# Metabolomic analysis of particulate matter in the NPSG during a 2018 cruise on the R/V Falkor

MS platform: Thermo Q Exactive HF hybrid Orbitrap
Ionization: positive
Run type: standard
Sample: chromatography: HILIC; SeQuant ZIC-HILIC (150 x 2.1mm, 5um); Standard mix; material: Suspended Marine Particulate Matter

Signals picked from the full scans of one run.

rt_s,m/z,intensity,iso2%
563,721.055,3.4e5,-
563,164.960,3.2e5,-
563,554.057,2.9e5,-
563,553.059,2.9e5,-
563,497.060,2.6e5,-
563,501.054,2.6e5,-
563,442.060,2.4e5,-
563,213.098,2.3e5,-
563,209.987,2.3e5,-
563,181.037,1.9e5,-
563,555.055,1.8e5,-
563,450.048,1.7e5,-
563,116.118,1.7e5,-
563,607.059,1.4e5,-
563,389.056,1.4e5,-
563,503.051,1.4e5,-
563,550.063,1.4e5,-
563,170.010,1.1e5,-
563,556.054,1.1e5,-
563,658.066,1.1e5,-
563,238.128,1.1e5,-
563,105.055,1.1e5,-
563,495.063,1.1e5,-
563,723.052,1.1e5,-
563,344.041,1.0e5,-
563,184.967,8.1e4,-
563,445.054,8.0e4,-
563,261.905,7.7e4,-
563,185.981,7.1e4,-
563,397.044,6.9e4,-
563,720.019,6.9e4,-
563,609.058,6.7e4,-
563,873.074,6.4e4,-
563,186.971,6.1e4,-
563,301.906,6.1e4,-
563,341.045,5.3e4,-
563,227.278,3.9e4,-
563,287.044,2.5e5,-
563,283.050,2.2e5,-
563,551.061,2.1e5,-
563,395.047,1.9e5,-
563,207.983,1.9e5,-
563,205.986,1.6e5,-
563,183.983,1.5e5,-
563,211.984,1.5e5,-
563,605.062,1.0e5,-
563,172.007,9.5e4,-
563,209.981,7.3e4,-
563,182.970,6.7e4,-
563,419.552,5.8e4,-
563,174.011,4.0e4,-
564,285.047,3.4e5,-
564,117.955,1.8e5,-
564,88.064,7.9e4,-
564,71.038,6.6e4,-
564,88.048,5.9e4,-
564,188.968,4.3e4,-
564,274.274,3.9e4,-
565,499.057,3.5e5,-
565,181.986,1.5e5,-
565,277.953,1.2e5,-
565,266.913,1.0e5,-
565,339.048,9.8e4,-
565,808.133,8.6e4,-
565,133.968,7.9e4,-
565,128.983,7.4e4,-
565,708.073,5.5e4,-
565,875.071,4.9e4,-
566,288.933,1.0e5,-
566,720.055,8.7e4,-
566,289.041,7.5e4,-
566,210.123,7.1e4,-
566,268.910,5.5e4,-
566,479.081,5.3e4,-
566,157.987,5.2e4,-
566,130.980,5.1e4,-
566,872.076,4.9e4,-
566,722.015,4.0e4,-
567,158.981,3.6e5,-
567,174.988,1.8e5,-
567,168.954,1.6e5,-
567,166.053,1.4e5,-
567,265.929,1.2e5,-
567,236.926,9.9e4,-
567,169.072,9.7e4,-
567,91.543,8.4e4,-
567,132.984,7.4e4,-
567,173.991,7.2e4,-
567,147.113,7.1e4,-
567,267.927,6.9e4,-
567,165.961,5.1e4,-
567,261.036,4.8e4,-
568,266.160,3.4e5,-
568,170.958,1.7e5,-
568,211.094,1.2e5,-
568,189.027,9.2e4,-
568,265.136,8.3e4,-
568,217.963,6.4e4,-
568,95.049,5.7e4,-
568,202.180,4.8e4,-
568,194.077,4.6e4,-
568,152.082,3.8e4,-
568,248.903,3.8e4,-
569,250.907,1.1e5,-
569,112.087,4.2e4,-
570,458.115,1.1e5,-
570,275.956,8.9e4,-
570,176.992,7.1e4,-
570,185.034,7.0e4,-
570,303.903,4.9e4,-
570,161.096,4.0e4,-
571,142.010,1.2e5,-
571,292.927,8.4e4,-
571,158.118,6.5e4,-
571,264.916,6.2e4,-
572,168.961,2.4e5,-
572,119.988,8.2e4,-
572,293.931,7.7e4,-
572,254.901,5.3e4,-
572,190.144,4.6e4,-
572,227.276,3.9e4,-
573,302.116,5.6e4,-
574,383.852,8.2e4,-
574,95.049,6.7e4,-
574,238.923,5.3e4,-
574,163.012,5.1e4,-
574,163.112,4.4e4,-
575,145.001,1.6e5,-
575,387.846,6.1e4,-
576,220.118,2.2e5,-
576,107.016,4.8e4,-
577,186.028,2.0e5,-
577,117.991,1.9e5,-
577,101.977,1.5e5,-
577,296.882,6.4e4,-
577,236.971,5.5e4,-
577,279.950,4.9e4,-
577,210.076,4.1e4,-
578,259.987,1.3e5,-
578,127.075,1.2e5,-
578,286.976,3.9e4,-
579,189.123,8.9e4,-
579,161.033,4.3e4,-
579,199.133,3.9e4,-
580,218.960,1.3e5,-
580,220.957,5.7e4,-
581,242.987,8.4e4,-
581,217.007,7.2e4,-
581,234.974,6.6e4,-
581,144.007,6.0e4,-
581,159.968,5.7e4,-
581,234.938,4.3e4,-
582,257.989,1.7e5,-
582,214.974,1.4e5,-
582,256.987,7.3e4,-
582,244.984,5.6e4,-
582,90.526,4.6e4,-
583,247.058,2.7e5,-
583,242.051,1.7e5,-
583,157.970,1.1e5,-
583,242.020,1.1e5,-
583,202.992,6.6e4,-
583,258.984,6.3e4,-
583,183.160,6.0e4,-
583,216.972,5.7e4,-
583,98.985,5.5e4,-
583,173.948,5.4e4,-
584,139.972,3.3e5,-
584,236.149,2.8e5,-
584,90.092,2.7e5,-
584,206.102,2.3e5,-
584,138.055,1.6e5,-
584,169.050,1.5e5,-
584,136.062,1.4e5,-
584,188.092,1.3e5,-
584,306.118,1.3e5,-
584,73.077,1.2e5,-
584,148.097,9.8e4,-
584,126.103,9.7e4,-
584,95.049,9.6e4,-
584,112.087,9.2e4,-
584,186.160,9.1e4,-
584,114.055,8.5e4,-
584,241.004,8.3e4,-
584,317.134,8.3e4,-
584,173.092,6.4e4,-
584,229.107,6.2e4,-
584,202.107,5.7e4,-
584,137.060,5.6e4,-
584,114.103,5.4e4,-
584,336.326,5.2e4,-
584,172.116,5.0e4,-
584,241.107,6.7e4,-
584,183.138,4.7e4,-
584,222.149,3.8e4,-
585,177.091,5.0e4,-
585,165.127,4.6e4,-
585,98.069,4.6e4,-
585,306.154,4.0e4,-
586,98.060,2.2e5,-
586,144.065,1.6e5,-
586,95.049,9.7e4,-
586,164.092,7.0e4,-
586,257.138,7.0e4,-
586,152.082,5.5e4,-
586,228.123,5.5e4,-
586,127.112,5.1e4,-
586,284.295,5.1e4,-
587,191.074,2.8e5,-
587,264.144,1.2e5,-
587,247.129,1.0e5,-
587,121.570,6.2e4,-
587,246.134,5.5e4,-
587,128.118,5.2e4,-
587,85.065,4.2e4,-
588,175.108,1.4e5,-
588,266.123,1.3e5,-
588,324.202,9.8e4,-
588,258.134,7.2e4,-
588,203.091,7.0e4,-
588,271.154,6.7e4,-
588,283.154,6.6e4,-
588,73.029,6.1e4,-
588,392.287,5.7e4,-
588,352.233,5.6e4,-
588,269.125,5.5e4,-
588,225.148,4.9e4,-
588,256.263,4.7e4,-
588,172.097,4.5e4,-
589,250.128,3.2e5,-
589,105.055,1.9e5,-
589,212.103,1.4e5,-
589,170.092,1.4e5,-
589,450.077,1.1e5,-
589,244.118,5.8e4,-
589,274.274,5.7e4,-
589,491.109,5.6e4,-
589,346.222,5.0e4,-
589,366.212,4.5e4,-
589,218.102,4.3e4,-
590,304.125,1.5e5,-
590,185.081,1.4e5,-
590,262.165,1.3e5,-
590,242.126,8.0e4,-
590,227.091,5.9e4,-
590,105.104,5.3e4,-
590,116.989,5.0e4,-
590,248.113,4.5e4,-
590,280.176,3.8e4,-
591,127.075,1.7e5,-
591,349.073,7.6e4,-
591,179.037,6.8e4,-
591,292.139,6.7e4,-
591,294.191,4.6e4,-
592,180.044,2.1e5,-
592,101.108,8.7e4,-
592,284.044,7.7e4,-
592,162.112,4.7e4,-
592,420.259,4.6e4,-
592,364.196,4.1e4,-
593,167.047,1.3e5,-
593,128.071,1.2e5,-
593,169.134,6.1e4,-
593,253.180,4.9e4,-
593,277.199,4.8e4,-
593,259.117,4.2e4,-
593,107.049,4.1e4,-
593,394.244,4.1e4,-
593,103.087,9.2e4,-
593,83.086,4.0e4,-
593,123.393,4.0e4,-
594,197.154,9.3e4,-
594,95.546,6.5e4,-
594,93.041,6.4e4,-
594,83.050,4.5e4,-
594,98.069,4.3e4,-
595,241.107,6.0e4,-
595,177.091,4.2e4,-
596,120.066,3.5e5,-
596,227.276,5.8e4,-
596,172.097,5.8e4,-
596,99.041,4.7e4,-
597,115.087,1.9e5,-
597,306.191,1.1e5,-
597,290.196,6.1e4,-
597,414.980,5.8e4,-
597,85.065,5.5e4,-
597,209.154,5.2e4,-
597,273.133,5.0e4,-
597,232.984,5.0e4,-
598,191.091,1.5e5,-
598,236.113,8.8e4,-
598,222.170,8.5e4,-
598,95.049,8.1e4,-
598,255.123,7.9e4,-
598,238.988,7.5e4,-
598,284.988,6.4e4,-
598,135.117,6.4e4,-
598,212.074,6.4e4,-
598,237.148,6.1e4,-
598,84.081,5.9e4,-
598,143.070,5.4e4,-
598,279.001,4.9e4,-
599,180.073,2.8e5,-
599,158.081,2.8e5,-
599,192.087,1.9e5,-
599,233.915,1.3e5,-
599,320.207,1.0e5,-
599,173.081,1.0e5,-
599,201.076,8.7e4,-
599,170.089,7.5e4,-
599,332.207,6.9e4,-
599,302.160,6.8e4,-
599,234.185,6.7e4,-
599,111.067,6.6e4,-
599,208.118,6.5e4,-
599,285.170,6.4e4,-
599,230.090,5.3e4,-
599,172.116,4.6e4,-
600,99.044,3.6e5,-
600,165.051,2.0e5,-
600,125.020,1.2e5,-
600,191.102,1.1e5,-
600,241.004,6.9e4,-
600,406.243,5.5e4,-
600,153.074,5.1e4,-
601,241.019,2.8e5,-
601,237.987,2.1e5,-
601,127.075,1.8e5,-
601,396.970,1.1e5,-
601,318.112,1.0e5,-
601,352.980,8.4e4,-
601,143.067,8.2e4,-
601,122.547,6.0e4,-
601,301.164,5.4e4,-
601,294.154,5.0e4,-
601,408.222,4.7e4,-
601,308.206,4.0e4,-
602,246.110,1.6e5,-
602,137.056,5.8e4,-
602,151.148,5.4e4,-
602,96.056,5.3e4,-
602,251.164,4.7e4,-
602,126.035,7.3e4,-
602,241.155,6.5e4,-
602,147.117,4.7e4,-
603,145.986,1.3e5,-
603,292.175,1.2e5,-
603,95.049,1.1e5,-
603,241.143,9.8e4,-
603,197.995,7.0e4,-
603,60.045,5.9e4,-
604,275.135,2.6e5,-
604,142.002,2.1e5,-
604,210.076,1.7e5,-
604,278.160,1.5e5,-
604,271.008,1.3e5,-
604,406.153,9.0e4,-
604,214.107,7.4e4,-
604,224.037,7.3e4,-
604,152.107,6.1e4,-
604,114.055,4.8e4,-
604,266.160,4.7e4,-
604,274.274,4.5e4,-
605,348.202,8.0e4,-
605,376.233,6.9e4,-
605,140.997,6.0e4,-
605,84.056,5.8e4,-
605,97.040,5.1e4,-
605,130.098,4.9e4,-
605,96.958,4.4e4,-
606,219.174,6.4e4,-
606,280.175,4.8e4,-
608,105.104,3.9e4,-
609,132.066,1.4e5,-
609,88.051,6.3e4,-
609,90.526,5.5e4,-
610,156.077,3.4e5,-
610,314.997,2.0e5,-
610,197.096,1.2e5,-
610,194.077,1.1e5,-
610,147.984,6.9e4,-
610,203.091,6.9e4,-
610,221.023,6.3e4,-
610,168.102,5.3e4,-
610,297.049,5.1e4,-
610,302.196,5.0e4,-
610,152.047,4.2e4,-
610,113.096,4.2e4,-
611,113.071,1.4e5,-
611,270.011,1.2e5,-
611,301.164,6.1e4,-
611,294.191,5.8e4,-
611,242.115,5.3e4,-
611,366.212,4.6e4,-
611,179.143,4.5e4,-
611,199.133,4.4e4,-
611,243.016,3.8e4,-
611,220.064,1.1e5,-
611,160.074,9.7e4,-
